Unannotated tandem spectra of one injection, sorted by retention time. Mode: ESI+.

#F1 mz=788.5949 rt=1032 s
[
95.0863, 7;
97.1017, 4;
109.1018, 5;
121.1026, 4;
135.1179, 2;
171.9013, 2;
184.0745, 100;
210.9792, 8;
265.2547, 8;
325.2986, 2;
339.2921, 7;
352.2870, 4;
444.7153, 2;
464.9376, 3;
549.3259, 3;
603.5377, 59;
732.4643, 3;
767.7197, 3
]

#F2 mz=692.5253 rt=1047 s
[
184.0336, 100;
185.0166, 16;
569.5472, 19
]

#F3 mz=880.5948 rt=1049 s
[
97.0850, 3;
98.9326, 3;
107.1362, 4;
110.9385, 4;
154.1627, 4;
172.1700, 4;
184.0741, 31;
225.0407, 4;
281.1039, 4;
465.2388, 10;
509.2023, 12;
673.7706, 4;
739.3201, 4;
793.4773, 100;
820.9541, 6
]

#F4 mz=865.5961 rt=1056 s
[
328.1198, 6;
479.3514, 3;
553.8960, 3;
579.5886, 4;
603.1017, 6;
605.8473, 3;
679.7545, 19;
680.5916, 100;
724.6917, 3;
757.7744, 3;
764.7744, 4;
780.5920, 15;
783.4704, 10;
788.5936, 10;
806.5742, 4;
807.5889, 3;
822.4867, 3;
847.5574, 44
]

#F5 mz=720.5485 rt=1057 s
[
184.0743, 100;
185.0780, 26;
186.0788, 11;
720.5458, 10
]

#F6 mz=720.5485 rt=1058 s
[
184.0417, 100;
185.0525, 32;
186.0611, 12;
596.4993, 3
]

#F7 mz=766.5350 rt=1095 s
[
93.0704, 3;
95.0861, 5;
109.1017, 2;
121.1017, 3;
133.0866, 3;
135.1179, 3;
146.9825, 100;
184.0742, 84;
339.2914, 7;
340.2950, 9;
341.2971, 5;
439.2233, 3;
561.4906, 37;
583.4726, 78;
624.5087, 2;
625.5131, 23;
707.4652, 23;
766.5453, 9
]

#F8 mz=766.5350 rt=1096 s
[
183.9992, 3;
583.4835, 11;
623.5072, 4;
624.6408, 12;
625.5553, 61;
706.9504, 6;
707.7260, 100;
749.4501, 2
]

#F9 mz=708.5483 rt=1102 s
[
184.0744, 100;
184.0988, 2;
185.0779, 26;
186.0786, 11
]

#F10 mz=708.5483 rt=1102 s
[
184.0095, 100;
184.9798, 28;
185.9905, 12
]

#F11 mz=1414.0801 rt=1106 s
[
706.5369, 64;
707.5283, 100;
708.5190, 53;
720.5341, 8;
721.5714, 15;
722.5549, 9;
889.6464, 3;
890.6208, 7;
891.6237, 5;
1355.1436, 4
]

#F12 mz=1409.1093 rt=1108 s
[
685.6345, 2;
703.5187, 58;
706.5084, 77;
717.5120, 3;
720.5439, 7;
888.0000, 4;
889.4963, 100;
890.1667, 2
]

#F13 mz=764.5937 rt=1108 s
[
183.9738, 28;
579.5224, 4;
623.4716, 100;
706.5260, 24;
734.1965, 3;
746.5376, 13
]

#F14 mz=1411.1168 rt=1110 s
[
685.6415, 2;
686.6417, 5;
687.6642, 3;
703.5346, 38;
704.5673, 68;
705.5813, 44;
706.5662, 56;
707.5400, 97;
708.5099, 47;
718.6241, 6;
719.6747, 3;
720.5432, 6;
721.6327, 10;
722.6019, 5;
888.9905, 14;
889.7595, 68;
890.6077, 100;
891.6550, 73
]

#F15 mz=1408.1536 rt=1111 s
[
685.4773, 2;
686.5590, 4;
687.6110, 3;
703.5670, 69;
704.5730, 100;
705.5519, 48;
717.5770, 3;
718.6495, 5;
885.9086, 9;
886.7699, 32;
887.6565, 69;
888.6001, 48
]

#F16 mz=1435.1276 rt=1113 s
[
685.5712, 3;
703.5675, 52;
717.5771, 4;
732.5355, 73;
746.6102, 9;
915.5431, 100
]

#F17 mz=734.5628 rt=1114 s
[
184.0327, 100;
185.0614, 30;
186.0706, 11
]

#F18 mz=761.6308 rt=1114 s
[
184.1020, 66;
185.0459, 16;
361.1367, 12;
495.5297, 17;
504.5962, 12;
576.6165, 11;
581.6862, 9;
620.5363, 100;
621.5009, 20;
623.0232, 10;
685.6800, 12;
703.6187, 16;
709.9327, 16;
719.5440, 51;
725.5363, 16;
732.4959, 13;
743.7150, 35;
752.5505, 11
]

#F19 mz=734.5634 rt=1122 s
[
184.0597, 100;
185.0677, 33;
186.0571, 12
]

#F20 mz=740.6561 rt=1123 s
[
184.0534, 100;
185.0710, 34;
186.0694, 12;
599.5847, 11;
681.5784, 2;
722.7271, 16
]

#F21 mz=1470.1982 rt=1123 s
[
720.6254, 3;
732.4741, 80;
733.4393, 3;
738.5464, 63;
746.4951, 8;
752.7069, 2;
914.0452, 3;
915.5093, 100;
916.5253, 3
]

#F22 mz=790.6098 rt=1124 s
[
183.9771, 69;
506.4109, 3;
524.3193, 9;
605.5730, 9;
649.4271, 17;
732.4450, 100
]

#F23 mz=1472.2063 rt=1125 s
[
732.5032, 53;
733.5225, 73;
734.5289, 40;
738.5504, 43;
739.6247, 60;
740.6090, 27;
746.6179, 4;
747.5718, 10;
748.5430, 5;
752.5989, 2;
753.6632, 3;
754.6685, 2;
915.5270, 45;
916.6050, 100;
917.5879, 61;
1413.1685, 3
]

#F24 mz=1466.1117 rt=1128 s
[
732.5566, 57;
733.5879, 100;
734.5941, 57;
746.5524, 9;
747.6025, 14;
748.5868, 8;
915.6882, 2;
916.6644, 7;
917.7600, 3;
1407.0378, 5
]

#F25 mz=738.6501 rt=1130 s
[
184.0188, 100;
185.0391, 15;
721.5977, 16
]

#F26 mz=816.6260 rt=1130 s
[
92.9567, 6;
138.1158, 5;
146.9817, 7;
175.1499, 5;
184.0744, 100;
238.0161, 5;
261.9813, 7;
270.9230, 6;
309.6858, 6;
323.9915, 9;
369.9058, 6;
447.1837, 5;
476.3132, 6;
524.8534, 6;
574.8328, 6;
575.7335, 6;
631.5576, 16;
636.7537, 6
]

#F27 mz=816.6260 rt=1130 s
[
184.0519, 3;
478.4578, 3;
617.6483, 3;
629.5204, 3;
630.5361, 4;
631.6207, 28;
675.5876, 16;
757.6516, 8;
758.5489, 100
]

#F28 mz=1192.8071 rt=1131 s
[
689.3437, 12;
745.4203, 14;
841.5916, 17;
897.6125, 36;
899.5450, 21;
989.6491, 30;
1004.9230, 14;
1006.0707, 22;
1006.9733, 26;
1007.6712, 48;
1045.6561, 43;
1061.5762, 13;
1063.0265, 55;
1063.7120, 39;
1101.7931, 41;
1117.9420, 13;
1118.5602, 31;
1119.5094, 100
]

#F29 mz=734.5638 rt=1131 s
[
184.0571, 100;
185.0394, 29;
186.0747, 13;
350.3103, 3;
482.3622, 7
]

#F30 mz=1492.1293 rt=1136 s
[
732.4849, 56;
733.5380, 89;
734.5225, 45;
746.5394, 9;
747.6163, 11;
748.6558, 6;
758.5064, 58;
759.5667, 100;
760.5577, 60;
772.5443, 8;
773.5918, 14;
774.6160, 8;
916.4893, 7;
917.5275, 3;
941.6067, 4;
942.5946, 5;
943.5759, 3;
1433.0426, 10
]

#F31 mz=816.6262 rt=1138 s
[
630.9180, 3;
631.6493, 14;
675.6540, 13;
756.4811, 3;
757.4194, 3;
758.5477, 100
]

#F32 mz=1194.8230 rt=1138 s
[
219.1758, 63;
220.1792, 15;
415.1777, 15;
563.2312, 100;
564.2346, 75;
619.2943, 57;
620.2974, 52;
675.3572, 54;
676.3605, 63;
729.2956, 12;
730.2993, 16;
731.4200, 52;
732.4232, 82;
787.4826, 18;
788.4868, 32;
843.5464, 12;
844.5494, 32;
900.6126, 35
]

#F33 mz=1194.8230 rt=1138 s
[
563.2313, 25;
619.3268, 30;
620.3110, 23;
675.3851, 51;
676.3884, 35;
728.6231, 20;
729.2993, 64;
730.2449, 52;
731.4496, 60;
732.4267, 56;
784.3860, 31;
785.2853, 94;
786.2638, 77;
840.0405, 20;
841.1980, 100;
842.2672, 71;
897.2405, 52;
898.3568, 32
]

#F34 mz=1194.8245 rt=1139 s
[
563.3646, 20;
619.4037, 23;
675.4829, 42;
727.9745, 15;
729.3037, 63;
731.5593, 73;
784.5376, 53;
785.4415, 47;
786.1765, 5;
787.4893, 12;
840.9099, 100;
842.3165, 4;
843.6105, 11;
896.9185, 50;
899.6355, 11;
952.6675, 4;
953.5208, 8
]

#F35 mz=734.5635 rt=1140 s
[
184.0469, 100;
185.0498, 25;
186.0282, 12
]

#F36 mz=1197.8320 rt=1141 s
[
676.4752, 31;
677.4371, 34;
729.2458, 25;
730.2338, 48;
731.2785, 95;
732.4257, 61;
733.4976, 73;
734.4860, 23;
785.3370, 34;
786.2546, 73;
787.2703, 100;
788.3037, 52;
841.5978, 32;
842.5443, 73;
843.3978, 64;
844.3505, 54;
898.6231, 39;
899.5457, 33
]

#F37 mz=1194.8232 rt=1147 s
[
563.2474, 25;
619.3093, 32;
675.3445, 56;
727.3549, 9;
728.0612, 8;
729.1371, 81;
731.4222, 86;
783.3007, 8;
784.6400, 66;
785.3449, 60;
787.4308, 17;
839.8549, 39;
841.2428, 100;
843.5154, 13;
895.0882, 6;
897.0153, 54;
899.5549, 14;
953.3732, 9
]

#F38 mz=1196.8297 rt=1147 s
[
564.2951, 29;
620.3536, 30;
676.4165, 44;
677.4357, 35;
729.2636, 49;
730.2599, 86;
731.3816, 77;
732.4700, 78;
733.5491, 50;
785.3480, 82;
786.3133, 100;
787.2694, 76;
840.2580, 26;
841.3192, 66;
842.2906, 99;
843.2887, 71;
898.2521, 63;
899.4686, 37
]

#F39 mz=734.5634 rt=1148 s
[
184.0301, 100;
185.0499, 35;
186.0712, 13
]

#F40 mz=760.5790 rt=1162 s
[
184.0430, 100;
185.0217, 26;
186.0464, 10;
441.2487, 3;
478.2087, 7;
506.3201, 5;
701.6075, 4;
717.4676, 4
]

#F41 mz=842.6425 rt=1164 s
[
125.0004, 3;
146.9826, 7;
184.0742, 100;
219.1759, 2;
478.2336, 2;
631.2913, 2;
637.5256, 3;
657.5834, 3;
659.5009, 11;
760.4900, 32
]

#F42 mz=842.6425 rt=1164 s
[
184.0186, 9;
558.2276, 2;
560.1331, 3;
655.7075, 3;
656.6365, 6;
657.6290, 36;
659.5743, 7;
701.5375, 32;
760.5314, 44;
761.4344, 5;
782.3846, 7;
783.5239, 41;
784.5345, 100;
824.6658, 4
]

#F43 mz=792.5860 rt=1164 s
[
184.0226, 100;
185.0207, 20;
186.0277, 4;
481.4244, 3;
550.4034, 5;
551.3699, 10;
552.4001, 4;
609.5002, 3;
651.6381, 2;
733.5040, 15
]

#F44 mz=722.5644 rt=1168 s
[
184.0051, 100;
185.0221, 33;
186.0262, 13;
598.4700, 17;
705.4590, 4
]

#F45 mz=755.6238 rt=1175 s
[
184.0744, 100;
185.0779, 24;
186.0787, 10;
755.6284, 3
]

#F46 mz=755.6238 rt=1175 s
[
184.0252, 100;
185.0200, 25;
186.0111, 8;
572.4967, 3;
695.5196, 6;
696.4644, 18
]

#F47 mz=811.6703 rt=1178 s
[
184.0730, 26;
185.0925, 4;
186.0657, 4;
208.0218, 6;
507.4295, 2;
528.2844, 7;
529.4041, 3;
605.6469, 4;
626.6710, 3;
627.6999, 3;
714.6761, 11;
725.6589, 3;
752.6821, 11;
753.6252, 100;
769.6216, 4;
793.6707, 3;
794.7430, 6
]

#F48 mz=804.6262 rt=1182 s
[
97.1015, 3;
146.9828, 2;
184.0742, 100;
475.2181, 2;
545.6251, 2;
605.5537, 12;
619.5692, 8;
663.5431, 10;
731.8454, 2
]

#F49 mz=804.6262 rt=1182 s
[
184.1028, 10;
504.3077, 2;
605.5205, 58;
606.1235, 3;
619.5419, 64;
631.5815, 3;
663.5767, 32;
676.5453, 5;
746.4482, 100;
747.0946, 3;
761.4346, 6;
769.5884, 3;
786.3582, 3
]

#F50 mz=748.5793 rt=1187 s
[
184.0745, 100;
185.0781, 26;
186.0789, 11
]

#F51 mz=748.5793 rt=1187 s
[
184.0695, 100;
185.0823, 31;
186.0763, 11;
364.3123, 37;
385.3441, 18;
624.6084, 6;
730.6249, 7
]

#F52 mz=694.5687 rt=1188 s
[
184.0743, 100;
185.0779, 29;
186.0787, 13
]

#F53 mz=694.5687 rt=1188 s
[
184.0317, 100;
185.0178, 31;
186.0224, 13
]

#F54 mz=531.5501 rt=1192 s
[
103.9743, 2;
105.0013, 5;
128.8611, 2;
184.0730, 3;
186.0877, 2;
187.8592, 3;
225.2606, 2;
241.1630, 2;
243.1000, 2;
259.3136, 15;
271.3142, 100;
289.3246, 24;
311.0494, 3;
360.8969, 2;
520.0817, 2
]

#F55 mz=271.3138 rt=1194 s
[
79.1042, 32;
81.0509, 41;
89.0780, 8;
91.0351, 30;
95.1130, 42;
95.9935, 21;
107.1373, 100;
149.1906, 55;
165.2159, 25;
189.1706, 8;
213.2704, 11;
229.2058, 21
]

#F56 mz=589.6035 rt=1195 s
[
121.1194, 9;
123.1508, 7;
149.1407, 2;
251.3110, 33;
309.3677, 14;
406.9823, 4;
465.5203, 8;
483.7077, 6;
501.7074, 10;
531.4736, 100;
539.2416, 11;
541.7010, 8;
571.6477, 8;
572.5877, 5
]

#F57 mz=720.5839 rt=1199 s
[
184.0742, 100;
185.0778, 26;
186.0786, 11
]

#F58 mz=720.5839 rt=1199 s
[
184.0425, 100;
185.0678, 27;
186.0749, 12;
677.4846, 3
]

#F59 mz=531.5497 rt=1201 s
[
90.9851, 4;
104.0449, 4;
105.0005, 10;
146.1304, 4;
154.9389, 4;
182.0280, 5;
225.0146, 5;
255.2348, 4;
259.3140, 13;
271.2900, 4;
271.3138, 100;
281.0238, 5;
289.3242, 15;
335.8126, 4;
439.1879, 5;
451.8965, 5;
482.9606, 4;
526.9214, 4
]

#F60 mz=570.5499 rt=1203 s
[
121.0550, 7;
123.1338, 5;
125.1423, 2;
135.0683, 10;
137.0860, 6;
149.0831, 8;
151.1855, 2;
153.1338, 3;
163.1834, 3;
172.1769, 3;
207.1195, 4;
225.1558, 43;
254.2602, 23;
271.2848, 4;
272.2986, 100;
328.3560, 12;
496.5192, 15;
570.5532, 6
]

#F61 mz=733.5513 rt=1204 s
[
120.9668, 55;
145.9986, 6;
164.0093, 100;
184.0743, 17;
185.0780, 3;
225.2226, 4;
272.2977, 3;
401.2084, 4;
419.2188, 3;
448.2841, 8;
570.5507, 86;
592.5327, 76;
610.5424, 3;
690.5097, 18;
733.5520, 5
]

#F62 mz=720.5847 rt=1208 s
[
184.0473, 100;
185.0519, 31;
186.0545, 12
]

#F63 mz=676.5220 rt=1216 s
[
95.0864, 3;
97.1018, 3;
121.1021, 3;
135.1178, 3;
137.1333, 2;
237.2225, 3;
238.2271, 3;
266.2861, 7;
267.2891, 10;
268.2931, 2;
308.2981, 2;
311.2596, 63;
312.2629, 100;
313.2657, 57;
364.2632, 10;
365.2656, 11;
366.2682, 10;
535.5092, 9
]

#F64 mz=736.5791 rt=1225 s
[
184.0540, 3;
184.0744, 100;
185.0779, 26;
186.0787, 11
]

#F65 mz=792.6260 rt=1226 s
[
184.0267, 17;
605.5956, 2;
606.6015, 7;
607.5966, 25;
651.5613, 100;
732.5371, 3;
733.5474, 14;
734.5720, 50;
748.4810, 2;
749.4856, 7;
774.6971, 9
]

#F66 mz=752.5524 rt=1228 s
[
361.3182, 7;
362.3353, 9;
363.3459, 10;
364.3038, 75;
365.3011, 100;
366.2882, 45;
387.3098, 29;
388.3148, 55;
389.3299, 40;
390.2968, 28;
391.3133, 44;
392.2943, 25;
611.5240, 8;
693.5405, 6;
709.5842, 13;
734.5331, 59
]

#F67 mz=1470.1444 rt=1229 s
[
734.6061, 70;
735.6279, 100;
736.6002, 56;
748.5753, 10;
749.6033, 16;
750.7183, 9;
917.7021, 4;
918.7284, 7;
919.6709, 4;
1411.1859, 7
]

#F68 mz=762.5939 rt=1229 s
[
184.0440, 100;
185.0616, 26;
186.1058, 8;
378.3042, 15;
385.3122, 5;
744.6306, 4
]

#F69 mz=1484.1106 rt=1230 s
[
478.4614, 27;
583.9834, 3;
739.5312, 32;
747.6128, 10;
750.4547, 10;
753.7221, 7;
937.0172, 16;
1014.8309, 48;
1118.4604, 100;
1357.4476, 68
]

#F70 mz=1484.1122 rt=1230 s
[
718.5840, 18;
735.7034, 38;
736.3765, 8;
737.7606, 14;
748.7552, 100;
755.5211, 6;
764.7436, 8;
765.6500, 35;
800.5051, 22;
820.1250, 4;
823.7496, 26;
861.1593, 26;
869.0436, 18;
887.9233, 8;
925.7593, 14
]

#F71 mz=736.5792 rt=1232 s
[
184.0744, 100;
184.0949, 2;
185.0780, 27;
186.0788, 11
]

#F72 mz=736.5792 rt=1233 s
[
184.0760, 100;
185.0619, 29;
186.0788, 13
]

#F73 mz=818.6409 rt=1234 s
[
184.0173, 100;
480.4500, 3;
578.4276, 16;
633.6846, 4;
677.6319, 23;
759.8572, 6;
760.5978, 78
]

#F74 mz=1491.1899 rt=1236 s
[
731.5441, 54;
745.6516, 3;
760.5917, 75;
761.5936, 3;
774.6019, 8;
942.0321, 2;
943.5658, 100
]

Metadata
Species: Homo sapiens
Mass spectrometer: LTQ Orbitrap Velos
Treatment: viral protein NSP5 plasmid
Strain: HEK293T
Time: 48 h
Material: cells
Study: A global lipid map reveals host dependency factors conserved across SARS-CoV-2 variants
